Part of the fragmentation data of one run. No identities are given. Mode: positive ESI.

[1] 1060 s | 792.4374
M/Z                   Relative intensity
252.0421              69
254.0620              163
266.0622              255
284.0682              109
310.0839              194
323.0928              82
348.1330              101
366.1511              1000
367.1603              467
383.1596              73
384.1732              657
408.1756              122
409.1723              67
409.2000              114
426.1898              331
427.2039              125
442.1738              66
444.1779              136
444.1988              290
444.2296              79
445.2120              237
462.1998              367
462.2277              90
463.2022              76
463.2425              67
635.3218              95
635.3383              79
638.3496              74
644.3423              74
662.3525              129
665.3416              188
674.3463              65
756.3746              103
756.4299              418
774.4336              307
792.4417              129

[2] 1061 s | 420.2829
M/Z                   Relative intensity
143.1006              31
167.1102              40
337.2462              43
355.1223              39
355.2659              1000
356.2644              273
356.2905              54
374.2780              185
377.2179              120
377.2386              275
378.2199              55
393.2581              41
395.2383              72
395.2620              82
402.2409              52
402.2496              47
413.2533              105
413.2729              162
413.3018              52
414.2525              136

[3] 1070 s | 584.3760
M/Z                   Relative intensity
111.1148              7
115.0437              8
123.1174              14
151.1454              14
169.1574              194
202.1043              34
216.1219              151
244.2572              9
244.2693              19
270.2800              19
296.2739              89
296.3068              8
297.2798              91
298.1982              23
370.2588              244
396.2618              7
416.2296              89
452.3484              26
566.3903              7
584.3772              1000

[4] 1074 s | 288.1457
M/Z                   Relative intensity
106.0867              96
244.2623              76
270.2796              1000

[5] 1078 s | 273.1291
M/Z                   Relative intensity
59.0526               19
140.9985              39
149.0977              40
158.0283              82
185.1049              22
187.0757              22
190.9833              34
214.0932              66
255.0732              13
255.0988              156
255.1114              91
255.1554              117
255.2005              99
273.1304              1000

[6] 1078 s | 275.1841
M/Z                   Relative intensity
55.0207               51
113.0587              1000
131.9503              30
145.1175              42
145.9515              42
147.0797              49
160.9851              100
175.9669              84
177.1292              41
186.9860              36
188.0161              69
188.9809              202
214.0914              51
215.0907              39
229.1525              175
233.1587              40
234.0153              193
257.1476              162
257.1628              99
257.1968              56

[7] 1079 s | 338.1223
M/Z                   Relative intensity
137.1042              23
155.0299              407
159.0762              29
250.0825              42
264.1327              22
285.1865              23
291.0922              26
291.1233              721
293.1033              57
320.2534              39
338.1233              1000

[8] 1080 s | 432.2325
M/Z                   Relative intensity
123.1189              35
124.1169              40
136.0659              39
145.0488              21
158.0735              19
189.1711              24
201.1120              29
217.1409              211
218.1023              123
219.0481              27
219.1290              18
219.1618              59
239.1133              19
243.1680              26
255.1523              29
256.1519              37
270.2852              59
272.2036              20
287.9960              31
288.1704              26
288.2020              21
298.0400              37
301.1490              27
301.1585              32
321.2611              33
339.2697              94
341.1518              72
386.1128              48
386.1599              18
386.3373              18
387.2502              18
391.1427              24
396.2887              18
414.0611              52
414.3062              417
432.2358              1000

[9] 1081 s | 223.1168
M/Z                   Relative intensity
121.0253              42
139.0380              100
149.0218              137
177.0628              323
205.1046              1000
205.1585              40
207.0315              817
223.1187              234

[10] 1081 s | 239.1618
M/Z                   Relative intensity
95.0869               53
109.0622              68
109.1018              68
123.0048              144
137.0953              82
150.9560              80
151.0307              73
151.1115              53
163.1449              83
165.0132              166
175.1421              71
179.1320              101
185.1278              206
185.9003              59
193.0437              584
193.1545              105
193.1819              60
197.0735              238
203.1312              77
203.1392              185
203.1834              62
219.1344              171
219.1506              136
221.0385              128
221.0789              225
221.1547              1000
221.1952              96

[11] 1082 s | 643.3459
M/Z                   Relative intensity
123.1154              29
159.0637              20
176.0892              27
216.1230              417
242.1390              29
260.1143              30
298.1944              31
332.3163              29
382.2149              32
382.2359              29
389.1850              23
429.2237              373
474.2336              15
596.3419              14
643.3428              1000

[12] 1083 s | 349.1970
M/Z                   Relative intensity
137.0484              21
145.0469              21
146.0620              50
170.1131              39
171.1046              16
172.1054              44
173.1304              8
193.1016              33
197.1267              8
197.1386              8
211.1239              26
239.1718              18
243.1660              18
257.2650              48
261.1248              10
261.1431              10
270.2739              105
285.1841              20
303.2055              21
313.1848              31
314.1494              32
314.3163              42
331.1833              33
331.2035              113
332.3084              112
332.3273              68
349.1987              1000

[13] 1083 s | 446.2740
M/Z                   Relative intensity
73.0476               17
136.0610              99
148.0621              16
207.0292              28
208.0425              23
275.1977              27
325.9800              30
341.0177              181
342.0196              531
405.1302              28
428.2463              50
428.2632              36
428.2882              23
430.0620              18
430.0905              111
446.2764              1000

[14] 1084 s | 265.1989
M/Z                   Relative intensity
119.0891              30
135.0621              55
149.0608              36
149.0774              49
159.1180              35
177.0893              48
209.1256              34
215.1217              36
217.1406              1000
218.9470              44
219.1554              989
237.1646              49
245.1715              272
247.1322              90
247.1889              187

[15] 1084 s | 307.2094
M/Z                   Relative intensity
151.1131              31
191.1226              87
201.1124              71
217.1411              782
219.1553              888
245.1749              147
247.1263              59
247.1879              261
247.2021              39
249.1346              59
251.1417              50
263.1727              41
265.1896              112
265.2043              142
289.1759              91
289.2133              160
291.1775              32
307.2070              1000

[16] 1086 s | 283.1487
M/Z                   Relative intensity
119.0498              73
137.1245              28
145.0945              29
147.1179              14
155.0765              29
156.0437              18
167.0756              17
171.0327              15
197.1218              17
199.0522              475
201.0685              141
201.0821              40
201.1614              29
212.0628              17
213.0645              32
227.1559              18
237.1455              68
237.1591              23
247.1685              42
247.2354              51
255.1545              83
265.1100              77
265.1480              29
265.1700              24
265.1842              31
265.2274              34
265.2463              48
283.1482              1000

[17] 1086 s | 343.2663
M/Z                   Relative intensity
118.0876              78
123.1207              32
132.1004              82
143.0885              35
157.0187              73
184.1328              75
198.1465              58
203.1141              31
211.1464              32
225.1488              44
231.1787              33
240.2345              71
244.1349              45
253.1963              1000
255.2635              46
269.1617              48
271.2038              266
271.2149              56
304.2676              51
304.2848              52
304.2918              52
307.2413              368
307.2629              99
325.1791              92
325.2508              809
343.2644              653

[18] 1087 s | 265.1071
M/Z                   Relative intensity
217.1408              1000
219.1560              957
245.1726              241
247.1309              79
247.1877              218
265.1062              309

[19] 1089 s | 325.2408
M/Z                   Relative intensity
145.0982              47
165.1262              49
191.1531              33
219.1593              71
223.1320              31
237.1531              71
251.1588              52
253.1920              136
261.1824              34
261.2234              70
279.0858              40
279.1412              35
280.0943              30
289.1751              101
289.2158              752
307.1745              117
307.2286              1000

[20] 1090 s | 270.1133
M/Z                   Relative intensity
105.0334              1000
155.0768              54
156.1065              108
158.1502              55
175.1527              57
178.1680              58
182.1180              59
184.0069              78
199.1473              61
200.9697              82
206.1540              62
207.1440              83
212.2330              305
212.2459              126
216.1724              170
217.1352              352
217.1523              149
217.1650              64
224.0660              195
224.1621              444
229.0420              109
233.1384              166
234.1585              89
235.1440              177
235.1651              499
241.1443              45
252.0753              92
252.1005              115
252.1577              207
252.2007              448
253.0862              414
253.1373              253
253.1765              253
253.1884              81
253.1950              115
270.1159              380

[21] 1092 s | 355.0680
M/Z                   Relative intensity
73.0466               34
106.0678              13
123.1170              11
131.0897              11
193.1195              40
215.0898              9
245.1551              22
251.1644              10
266.9986              300
268.9885              10
272.8783              11
281.0533              32
281.0774              11
285.0053              51
291.2068              16
293.1614              68
295.1855              33
295.2074              16
295.2425              11
309.1471              36
309.1856              39
309.2099              39
309.2272              42
319.1954              23
319.2483              23
337.0966              12
337.1551              18
337.1932              35
337.2150              29
337.2317              53
355.0698              1000

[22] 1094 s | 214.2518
M/Z                   Relative intensity
77.0380               32
140.9997              418
158.0260              777
173.0077              40
185.0982              53
214.2512              1000

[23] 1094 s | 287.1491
M/Z                   Relative intensity
113.0607              255
269.1725              31
269.2660              1000

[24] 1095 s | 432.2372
M/Z                   Relative intensity
105.0691              287
119.0520              31
121.0608              59
121.0700              44
147.0694              43
215.1728              52
227.1796              35
267.1252              95
304.1866              40
321.2524              64
339.2677              82
368.1511              33
387.1793              129
387.1950              70
414.3034              1000
432.2423              187

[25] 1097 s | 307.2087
M/Z                   Relative intensity
91.0564               43
145.1226              55
173.0099              45
217.1360              936
217.1566              50
219.0465              1000
219.1557              875
245.1726              634
247.1211              53
247.1799              80
247.1943              231
265.1938              183
265.2043              394
271.1978              37
289.2171              135
289.2619              58

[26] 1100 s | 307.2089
M/Z                   Relative intensity
149.0750              115
175.1217              37
187.0958              57
217.1426              1000
219.0482              176
219.1555              866
237.1638              97
245.1703              159
247.1908              231
249.2528              33
265.1977              556
289.1863              143
289.2261              36

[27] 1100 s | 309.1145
M/Z                   Relative intensity
105.0338              71
137.0950              42
149.0595              299
149.1304              36
159.1145              47
161.0589              178
161.0950              1000
165.0888              42
175.1133              43
179.1046              42
203.1055              409
219.1373              90
221.1180              196
221.1519              174
227.1688              31
233.1593              54
245.1906              111
249.1626              37
254.8562              38
255.1720              59
256.1683              33
267.1978              31
272.8773              32
273.1890              325
291.1916              250

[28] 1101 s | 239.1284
M/Z                   Relative intensity
57.0726               34
123.0455              93
137.0605              101
161.1272              43
165.0546              1000
175.1457              30
183.0649              448
185.1295              80
193.0436              35
194.2006              47
197.0838              73
203.1417              113
221.1177              98
221.1550              325
222.1796              68
222.1952              37

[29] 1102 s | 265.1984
M/Z                   Relative intensity
91.0560               53
100.0769              31
135.0633              40
217.1389              803
219.0487              69
219.1553              1000
245.1687              267
247.1105              52
247.1884              232

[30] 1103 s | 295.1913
M/Z                   Relative intensity
97.1019               32
121.0988              35
125.0978              36
135.1161              43
137.0558              47
147.1203              39
149.1367              78
163.1545              34
165.0519              134
171.1104              73
183.0595              61
185.1239              44
187.1440              44
193.1208              44
203.1904              61
231.1624              57
231.2075              32
239.1259              41
241.1967              54
241.2227              33
249.2222              147
259.1792              43
259.2022              211
277.2139              1000
295.1927              55

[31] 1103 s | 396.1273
M/Z                   Relative intensity
168.0365              43
213.0363              617
224.2030              27
297.0849              20
308.0776              20
308.0845              31
349.1238              600
351.1104              63
378.3075              22
396.1254              1000

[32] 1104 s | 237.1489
M/Z                   Relative intensity
91.0564               38
105.0349              53
201.1521              37
217.1402              726
219.1548              1000

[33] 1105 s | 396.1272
M/Z                   Relative intensity
213.0373              978
224.1992              31
349.1267              928
351.0976              53
351.1198              38
396.1245              1000

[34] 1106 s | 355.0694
M/Z                   Relative intensity
73.0490               70
107.0844              25
159.0570              100
171.1204              14
173.1315              18
175.0467              28
187.1442              14
206.0598              48
267.0013              418
267.1196              29
268.9757              17
273.1676              35
281.0377              26
295.2132              24
299.0704              30
301.2088              43
319.2190              19
320.2093              25
320.2358              31
335.1758              19
337.1586              13
337.1894              61
337.2461              19
355.0685              1000

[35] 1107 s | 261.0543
M/Z                   Relative intensity
91.0551               74
173.0117              152
218.1425              995
218.1641              114
220.1599              1000
243.1683              120

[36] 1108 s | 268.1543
M/Z                   Relative intensity
136.0638              85
145.0504              53
149.0219              36
155.0748              91
161.0952              55
177.0490              116
177.0570              77
180.1171              59
208.9596              84
218.1441              107
220.1436              173
222.1399              271
222.1830              456
223.0972              293
227.0380              66
227.0986              175
227.1124              241
233.0600              33
233.1344              1000
250.1332              138
250.1579              69
250.1791              138
250.1932              104
251.0870              184
251.1329              92
251.1608              69

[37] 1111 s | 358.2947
M/Z                   Relative intensity
191.0554              132
238.1126              98
254.1344              153
255.2207              204
268.1466              209
271.0911              105
277.2137              266
284.1926              161
295.2264              164
305.2061              279
305.2134              111
305.2504              111
317.1579              57
318.0770              114
322.1925              515
322.2524              115
340.1287              118
340.1945              1000
341.1169              177
351.1660              239

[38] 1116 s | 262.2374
M/Z                   Relative intensity
105.0681              68
130.0737              76
131.0515              51
158.0014              83
158.9726              209
158.9863              56
160.9921              112
188.9879              91
191.1743              92
203.0699              31
204.0199              221
209.1900              64
216.0631              130
218.1402              310
219.1396              1000
221.1457              240
221.1634              637
227.1719              200
233.1861              51
244.1605              552

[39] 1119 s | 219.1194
M/Z                   Relative intensity
89.0612               29
91.0564               34
135.0651              82
149.0826              32
157.1007              23
159.1221              23
175.0582              32
175.0945              69
191.0895              718
203.1460              114
217.1411              588
219.1203              1000

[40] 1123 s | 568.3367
M/Z                   Relative intensity
159.0616              20
216.1223              622
242.1381              77
298.2030              177
354.2358              26
568.3405              1000

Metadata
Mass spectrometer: TripleTOF 5600
Method: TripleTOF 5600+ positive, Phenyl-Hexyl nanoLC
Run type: pooled QC
Dataset: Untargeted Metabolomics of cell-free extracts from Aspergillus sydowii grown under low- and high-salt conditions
